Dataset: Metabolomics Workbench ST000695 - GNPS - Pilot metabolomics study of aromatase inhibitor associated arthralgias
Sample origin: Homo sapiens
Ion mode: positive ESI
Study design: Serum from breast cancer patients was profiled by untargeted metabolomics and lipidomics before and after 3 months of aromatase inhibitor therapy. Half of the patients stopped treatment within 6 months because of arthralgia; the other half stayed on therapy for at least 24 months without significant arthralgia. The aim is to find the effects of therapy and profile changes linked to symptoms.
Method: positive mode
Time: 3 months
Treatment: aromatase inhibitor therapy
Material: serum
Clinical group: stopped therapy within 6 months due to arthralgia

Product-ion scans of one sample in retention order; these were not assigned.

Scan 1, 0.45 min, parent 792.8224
234.9165	411
316.9198	517
318.9169	447
334.8936	349
414.8959	309
416.8926	313
496.8961	379
498.8941	568
514.8697	597
596.8715	561
612.8497	472
694.8388	414
732.7856	258
792.8263	1000

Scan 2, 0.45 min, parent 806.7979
136.9398	141
218.9422	99
234.9162	499
316.9196	415
332.8925	762
414.8964	343
430.8738	83
512.8716	741
528.8481	423
610.8470	1000
626.8187	411
708.8204	368
708.8554	84
806.8016	643

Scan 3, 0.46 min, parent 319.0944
94.9296	89
136.9397	587
138.9375	1000
218.9441	260
220.9009	47
220.9414	539
234.9176	42
236.9155	233
274.9091	74
319.0931	490

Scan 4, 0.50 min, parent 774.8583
316.9216	334
332.8939	257
382.9492	826
414.8927	96
425.1490	97
496.9037	314
578.9109	1000

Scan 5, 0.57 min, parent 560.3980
59.0550	33
89.0594	65
145.1196	119
147.1010	26
173.1592	28
177.1065	38
203.1655	30
426.1350	29
453.1794	105
454.1671	488
525.3291	32
543.3624	165
543.3869	165
560.4031	1000

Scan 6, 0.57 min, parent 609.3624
116.9667	38
195.0352	424
425.1363	13
609.3576	1000

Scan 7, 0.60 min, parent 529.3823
89.0605	104
115.1188	178
119.0845	121
120.0900	81
133.0875	160
135.0779	107
147.1016	89
416.2107	384
437.1889	77
453.1640	521
455.1581	157
512.3864	83
520.8711	210
529.3796	1000

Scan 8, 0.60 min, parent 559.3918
89.0583	186
133.0850	117
145.1223	101
159.1358	60
175.1272	103
176.1336	48
233.1712	109
453.1656	1000
499.2017	53
541.4014	250
542.3954	937
550.8900	224
553.3815	140
553.7002	84

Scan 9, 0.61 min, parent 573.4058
124.9892	35
185.0087	32
191.1273	35
259.0664	37
437.1860	45
453.1540	172
513.1768	1000
556.4016	76
564.9005	62
573.4088	305

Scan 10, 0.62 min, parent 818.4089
119.0845	121
281.1376	56
387.1797	206
404.2056	99
415.2108	1000
432.2380	459
818.4110	155

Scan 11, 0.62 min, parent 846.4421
119.0852	121
135.0800	40
281.1382	90
415.2097	1000
432.2368	378
846.4411	139

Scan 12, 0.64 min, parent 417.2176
91.0547	23
117.0708	22
119.0856	699
120.0889	464
121.0921	116
135.0795	50
136.0846	34
137.0874	24
417.2185	1000

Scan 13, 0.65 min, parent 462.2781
105.0343	57
117.0679	39
119.0845	209
120.0891	156
135.0798	51
136.0826	43
194.1165	264
224.1083	93
282.1353	36
415.2082	34
416.2155	119
417.2172	514
445.2112	334
462.2745	1000

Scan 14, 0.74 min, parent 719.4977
133.0864	48
145.1196	57
159.1382	53
287.1528	51
305.2233	48
415.2087	133
416.2148	139
433.2363	68
437.1929	81
453.1655	1000
479.1280	183
702.5059	140
710.9673	43
710.9921	58

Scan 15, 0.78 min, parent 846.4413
119.0857	100
281.1388	68
415.2110	1000
432.2382	314
846.4429	102

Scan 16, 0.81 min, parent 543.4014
100.1105	57
129.1037	130
133.0842	38
196.1226	34
328.2065	59
437.1972	1000
526.3526	56
543.4006	623

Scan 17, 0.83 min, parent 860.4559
119.0857	87
133.1008	39
295.1554	45
415.2119	197
429.2257	1000
432.2350	52
445.2410	70
446.2532	605
474.2674	57
860.4576	130

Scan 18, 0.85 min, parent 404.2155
175.0165	210
231.0784	45
275.0660	63
331.1288	807
387.1938	1000
404.2215	44

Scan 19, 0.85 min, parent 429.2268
59.0637	122
105.0647	55
119.0847	1000
131.0841	46
133.1025	465
155.0903	67
195.0373	56
257.0632	161
291.1674	69
313.1220	690
369.1810	667
369.2032	77
412.3102	82
429.2257	814

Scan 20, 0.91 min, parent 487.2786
59.0625	196
88.0764	6
119.0837	6
195.0297	13
427.0041	34
427.1509	38
487.2814	1000

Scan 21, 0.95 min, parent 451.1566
119.0842	72
120.0888	45
175.0156	63
275.0613	37
321.0301	35
331.1318	225
377.0919	77
387.1910	99
391.1644	39
395.1003	302
406.1646	50
433.1560	99
434.1833	281
451.1613	1000

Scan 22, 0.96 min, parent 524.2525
331.1305	124
377.0927	49
387.1923	70
395.1010	217
433.1533	66
450.1574	30
451.1636	1000
507.2263	65
524.2516	120

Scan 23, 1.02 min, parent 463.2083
59.0634	170
83.0471	10
133.0695	20
133.0899	12
135.0829	20
181.0599	14
195.0370	15
342.0187	19
342.9877	10
418.2208	80
421.1664	18
433.1947	16
445.3495	17
463.2124	1000

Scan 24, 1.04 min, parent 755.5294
59.0541	5
89.0589	13
103.0759	7
133.0856	25
145.1175	8
159.1361	6
189.1450	13
230.2476	7
278.7157	11
500.3425	15
658.4998	59
747.0229	50
755.5306	1000

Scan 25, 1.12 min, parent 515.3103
59.0633	107
100.1132	20
195.0316	9
237.0817	31
321.2468	73
416.2272	37
515.3113	1000

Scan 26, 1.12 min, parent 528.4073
87.0465	15
89.0608	66
133.0867	90
177.1121	57
221.1407	15
273.2440	20
279.2501	27
339.2894	15
371.2281	162
493.3843	27
511.3783	260
511.4132	37
519.8770	65
528.4055	1000

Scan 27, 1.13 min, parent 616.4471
89.0617	15
101.1021	13
133.0879	41
147.1003	13
159.1419	36
177.1133	52
221.1394	20
275.2271	15
459.2764	42
557.1601	12
599.4374	110
607.9352	52
607.9609	13
616.4526	1000

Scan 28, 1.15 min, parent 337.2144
59.0627	1000
133.0667	163
159.1217	59
187.1067	71
201.0552	33
216.9513	70
256.9620	43
276.9686	45
277.0253	53
279.0922	183
337.2109	695

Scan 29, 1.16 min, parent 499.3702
59.0527	71
59.0636	108
89.0618	68
101.0617	31
101.0936	41
103.0740	29
103.0878	38
159.1371	55
249.1796	81
357.9820	35
395.1597	37
490.8511	194
490.8673	68
499.3634	1000

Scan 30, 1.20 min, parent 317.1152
59.0619	28
95.0818	18
98.9818	27
135.1153	31
196.9209	25
196.9464	145
246.2287	141
256.9664	407
274.9710	75
281.2480	30
281.2681	15
282.2510	204
300.2622	260
317.1157	1000

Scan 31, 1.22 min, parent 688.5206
59.0511	15
159.1328	65
173.1549	31
184.0704	48
274.2712	446
494.3171	235
597.2358	68
671.3128	67
671.4590	21
671.5011	56
688.5224	1000

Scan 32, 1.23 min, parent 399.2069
85.0305	94
107.0847	66
119.0854	115
135.0782	179
136.0826	193
137.0870	84
207.1011	89
208.1030	96
209.1049	67
264.1305	123
265.1284	92
317.1166	116
338.9649	153
399.2061	1000

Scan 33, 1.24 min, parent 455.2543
59.0630	1000
274.9422	38
401.3365	46
446.8297	104
455.2527	977

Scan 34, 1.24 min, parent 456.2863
59.0620	131
60.0650	18
98.0993	41
156.1378	224
256.9704	7
320.2612	16
397.2098	21
421.3096	9
421.3284	14
438.3792	35
456.2867	1000

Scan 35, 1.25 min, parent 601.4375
59.0527	42
89.0581	25
147.0973	41
159.1363	46
195.0327	50
203.1632	38
217.1783	33
407.3115	18
426.2981	18
516.3016	31
584.4160	70
592.9008	54
592.9257	147
601.4451	1000

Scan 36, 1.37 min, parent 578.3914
104.1081	31
184.0733	143
451.1657	57
502.3271	60
520.3393	1000
561.2719	38
578.3940	105

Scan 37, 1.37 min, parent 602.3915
104.1075	49
184.0729	130
526.3322	52
544.3392	1000
602.3989	67

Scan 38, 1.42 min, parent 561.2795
104.1038	93
104.1125	119
105.1111	58
184.0794	189
337.2256	42
339.0358	241
395.1082	384
451.1644	965
501.2162	254
502.2253	1000
503.3062	76
543.3928	185
544.2156	133
544.3901	106

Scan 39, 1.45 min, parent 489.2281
59.0628	369
105.0695	24
119.0830	39
133.0648	56
134.0674	34
195.0358	39
249.1134	64
250.1165	74
392.3466	38
416.2111	68
454.3876	20
472.2717	22
472.2816	41
489.2265	1000

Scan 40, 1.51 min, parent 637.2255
59.0633	149
89.0630	10
184.0746	12
195.0367	106
517.3577	65
520.3357	62
533.2026	17
535.3638	13
540.4454	17
576.4047	13
577.1418	22
577.3777	91
620.2925	14
637.2191	1000

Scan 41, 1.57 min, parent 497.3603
124.9998	48
184.0733	1000
185.0764	277
479.3325	86

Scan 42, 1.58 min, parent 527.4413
59.0629	264
113.1032	28
133.0898	31
175.0966	13
195.0445	9
240.1014	10
328.1927	54
409.1798	13
455.1830	36
527.4387	1000

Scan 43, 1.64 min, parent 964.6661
459.2459	69
496.3388	270
518.3210	1000

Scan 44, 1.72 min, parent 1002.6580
184.0721	12
459.2532	16
478.3285	27
496.3406	123
497.3504	12
518.3199	64
534.2963	12
748.2928	15
754.9948	9
991.6766	291
1002.6579	1000

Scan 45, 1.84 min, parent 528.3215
104.1084	98
184.0732	37
313.2612	26
339.2885	30
387.2872	162
425.2644	46
469.2888	378
478.3141	61
498.7832	89
504.2900	28
504.3549	46
510.3043	67
511.3508	28
528.3210	1000

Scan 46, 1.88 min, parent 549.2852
59.0623	145
119.0854	9
184.0735	46
185.0752	16
195.0371	45
435.1720	28
437.1937	41
490.2386	24
491.2225	16
491.3658	11
504.3411	14
532.1915	20
540.3129	9
549.2881	1000

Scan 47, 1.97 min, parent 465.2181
119.0862	102
167.0647	46
197.0731	107
220.1244	332
222.1364	48
223.1480	123
225.0709	60
235.1479	1000
237.1639	275
281.1084	116
299.1186	74
313.1313	95
331.1457	639
465.2152	304

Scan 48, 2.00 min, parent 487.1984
219.0505	147
353.1181	34
426.9996	12
427.1921	37
487.2000	1000

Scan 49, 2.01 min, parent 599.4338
319.1946	1000
337.2043	116
470.2291	34
526.2844	73
599.4379	913

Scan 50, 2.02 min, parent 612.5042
405.3810	32
489.4000	32
539.1958	81
541.4658	56
559.4745	156
577.2293	33
577.4829	1000
595.2514	191
595.4925	149
612.5105	148

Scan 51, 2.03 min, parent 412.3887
59.0523	88
59.0621	625
87.0437	113
117.0934	88
135.1252	47
175.1316	143
190.9376	56
217.0218	165
218.0242	263
232.9807	79
349.3122	76
352.0534	51
395.2665	533
412.3901	1000

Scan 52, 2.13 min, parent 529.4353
89.0623	74
104.1080	84
134.0895	99
327.2892	71
328.2034	107
329.2080	185
330.1991	97
330.2161	94
433.2006	63
492.2586	70
492.3487	173
499.7868	65
512.4136	80
529.4386	1000

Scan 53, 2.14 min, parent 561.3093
59.0630	135
232.9801	8
463.4111	6
501.1211	108
501.2269	18
505.1399	18
561.3052	1000

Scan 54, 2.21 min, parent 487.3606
69.0722	7
149.0341	8
151.0522	13
217.0974	66
235.1096	119
281.0663	95
281.1050	6
427.2088	7
487.3568	1000

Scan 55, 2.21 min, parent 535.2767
244.9975	71
246.0022	30
321.0260	57
322.0312	34
377.0844	77
377.1003	63
378.0958	176
433.1535	362
434.1581	1000
479.2101	44
490.2169	71
535.2793	635

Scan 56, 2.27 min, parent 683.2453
116.9673	62
195.0367	756
324.9043	23
427.0100	140
445.0262	49
623.3516	25
623.4499	49
683.2454	1000

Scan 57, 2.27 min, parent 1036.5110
119.0862	39
397.2022	59
411.1776	37
531.2747	1000
548.2983	374
1036.5026	186

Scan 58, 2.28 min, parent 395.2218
89.0607	238
90.0653	50
133.0872	221
134.0895	85
151.0969	48
170.9943	39
177.1098	75
195.1237	1000
196.1261	597
313.1666	239
331.1845	39
354.1926	131
378.3324	980
395.2239	55

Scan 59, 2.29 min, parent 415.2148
119.0867	35
295.1954	1000
313.2061	187
355.2175	220
373.2253	36
415.2109	154

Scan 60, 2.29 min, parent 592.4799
59.0634	340
119.0845	104
279.2321	95
295.1946	1000
313.2024	221
461.3634	88
479.0405	131
495.0731	377
531.2727	326
551.1473	214
551.4337	842
557.4623	587
575.4639	330
575.4978	81

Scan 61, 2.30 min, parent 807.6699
295.1936	650
313.2047	130
489.2199	56
490.2255	60
491.2252	61
551.4348	1000
569.4376	48
687.3590	75
807.6732	650

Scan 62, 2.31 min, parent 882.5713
195.1230	371
352.3279	68
377.3279	683
394.3527	1000
531.2792	110
532.2792	321
533.2842	304
549.3040	115
550.3118	160
566.2233	67
626.3694	72
822.5522	90
865.5797	100
882.5720	256

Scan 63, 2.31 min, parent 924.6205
133.0865	35
195.1243	296
377.3242	705
394.3534	1000
411.0382	63
411.0511	37
531.2738	61
651.4020	40
847.6074	127
864.5947	87
907.6424	36
924.6163	154

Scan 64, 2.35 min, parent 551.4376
119.0858	185
120.0913	87
133.0654	36
237.1636	38
238.1677	72
294.9967	37
295.1956	1000
310.1421	35
313.2049	218
357.2859	33
414.1949	43
491.2354	45
534.2892	676
551.4333	732

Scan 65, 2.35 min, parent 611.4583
279.2313	42
295.1955	1000
313.2041	224
355.2195	114
491.2310	33
551.4343	904
558.4505	63
569.4473	83
576.4727	123
594.4802	120
611.4504	164

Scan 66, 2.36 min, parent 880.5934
119.0863	58
151.0973	52
307.1117	32
333.3029	43
350.3273	112
397.2012	75
411.1814	54
531.2722	1000
548.2964	396
820.5638	95
880.6006	140

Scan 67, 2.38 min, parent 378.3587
151.0965	138
249.1887	17
256.9632	40
257.9665	61
259.1013	17
279.0907	68
284.9811	18
318.1863	19
324.2194	29
333.2952	53
343.2207	20
343.3062	20
361.2635	33
378.3560	1000

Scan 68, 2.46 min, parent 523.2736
59.0629	187
184.0737	83
185.0770	18
195.0377	28
235.1501	34
329.1357	21
331.1597	20
385.2731	23
403.2121	203
463.2284	58
487.4179	26
505.4253	18
506.3709	24
523.2730	1000

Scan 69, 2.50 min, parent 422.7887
112.9899	105
162.9463	86
184.0701	426
184.0975	79
192.9604	81
195.1269	81
240.1006	231
241.1145	72
282.1676	88
321.2085	560
323.2258	398
339.2293	128
381.2345	68
422.7945	1000

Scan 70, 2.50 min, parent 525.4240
86.0979	43
104.1081	240
105.1111	66
125.0003	64
184.0737	1000
185.0766	291
342.3091	61
507.3643	551
523.6904	37

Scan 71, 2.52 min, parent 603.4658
321.2109	1000
339.2231	109
603.4647	555

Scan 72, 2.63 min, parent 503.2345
147.0248	160
175.0147	39
321.0259	486
321.2207	118
327.2256	119
377.0913	1000
377.1271	38
433.1581	541
440.3246	62
443.2807	42
462.0556	85
462.0829	42
486.3667	44
503.2308	878

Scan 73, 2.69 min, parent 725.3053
88.0749	76
116.9677	134
195.0354	1000
581.2377	107
581.2643	107
582.2617	94
637.2980	230
637.3209	106
638.3134	158
656.7733	88
665.3409	87
686.7808	144
695.3039	471
725.2969	641

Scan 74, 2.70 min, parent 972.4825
581.2431	171
637.3051	1000
638.3091	37
654.3321	250
972.4839	150

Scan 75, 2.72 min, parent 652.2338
184.0676	38
581.2213	67
635.2896	1000

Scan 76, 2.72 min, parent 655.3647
337.0250	39
393.0871	40
394.0911	33
525.1808	73
526.1841	143
581.2431	173
582.2451	406
637.3059	115
638.3073	1000
639.3185	37

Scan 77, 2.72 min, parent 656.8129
525.1799	38
526.1855	62
527.1844	109
581.2448	120
582.2432	132
583.2490	424
584.2506	42
637.3054	282
638.3090	51
639.3123	1000
640.3129	104
656.8110	53

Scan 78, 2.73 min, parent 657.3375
527.1870	36
528.1884	53
581.2394	46
582.2468	36
583.2501	107
584.2535	311
637.3037	102
638.3087	83
639.3129	61
640.3163	1000
657.3374	204

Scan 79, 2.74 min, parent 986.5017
581.2397	118
637.3034	1000
654.3339	161
659.2873	44
675.2664	46
682.3621	907
683.3684	35
986.4970	185

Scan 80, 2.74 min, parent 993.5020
59.0628	32
581.2454	162
582.2471	75
637.3061	1000
638.3008	448
654.3284	151
654.3459	91
655.3235	107
675.2590	119
695.3593	628
696.3648	316
957.5322	41
993.4910	62

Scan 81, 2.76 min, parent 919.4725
119.0861	44
397.2015	48
531.2737	816
532.2783	46
548.2987	74
581.2471	175
637.3060	1000
638.3085	115
654.3309	206
919.4701	37

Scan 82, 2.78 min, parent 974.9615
525.1793	31
581.2443	170
582.2507	36
637.3060	1000
638.3074	169
639.3092	126
640.3135	62
654.3331	154
655.3347	33
656.3393	31
659.2870	716
974.9601	527

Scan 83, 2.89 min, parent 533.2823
119.0850	240
120.0886	186
121.0892	28
133.0630	42
134.0700	43
264.1288	26
265.1342	27
397.1965	30
398.2030	54
399.2054	24
399.2160	22
413.1875	30
474.3098	69
533.2819	1000

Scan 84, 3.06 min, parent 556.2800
159.0806	158
175.0164	51
223.0655	32
231.0783	42
355.0687	38
357.0663	115
371.1013	66
373.0971	144
483.1890	101
539.2542	1000
556.2764	108

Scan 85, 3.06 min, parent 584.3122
133.0880	40
159.0795	201
175.0175	59
195.0330	37
231.0768	43
253.1206	44
371.2319	72
373.0954	39
483.1834	90
483.2115	49
539.2532	972
549.4432	38
567.4699	85
584.3112	1000

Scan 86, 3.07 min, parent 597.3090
59.0625	134
195.0343	37
281.2453	48
317.2657	36
455.1427	49
526.4565	23
537.2816	63
544.4780	29
561.4843	25
562.4861	110
579.4299	17
579.4975	36
580.4891	33
597.3074	1000

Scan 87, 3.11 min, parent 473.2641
59.0630	179
88.0766	20
116.9676	15
195.0372	101
237.0778	17
237.0848	39
279.0944	88
306.8781	11
473.2647	1000

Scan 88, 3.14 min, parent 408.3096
81.0213	119
149.0236	117
150.0934	82
179.1243	85
195.1234	93
220.1684	200
221.1742	767
250.1769	1000
266.1751	334
362.3040	268
391.2810	91
391.3466	91
406.2878	222
408.3066	837

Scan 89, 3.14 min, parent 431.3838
116.9684	60
149.1290	82
163.1477	43
173.1320	110
175.1433	118
180.1672	30
191.1366	31
195.0374	255
209.1580	92
227.1909	45
228.1906	141
237.0814	586
244.1912	259
431.3835	1000

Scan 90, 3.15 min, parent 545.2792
165.0325	61
183.0398	188
215.0887	33
229.0016	449
379.1020	86
379.1154	31
435.1694	1000
485.2819	43
545.2849	323

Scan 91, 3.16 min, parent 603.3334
59.0642	82
435.1748	323
543.3706	45
586.3354	187
603.3302	1000
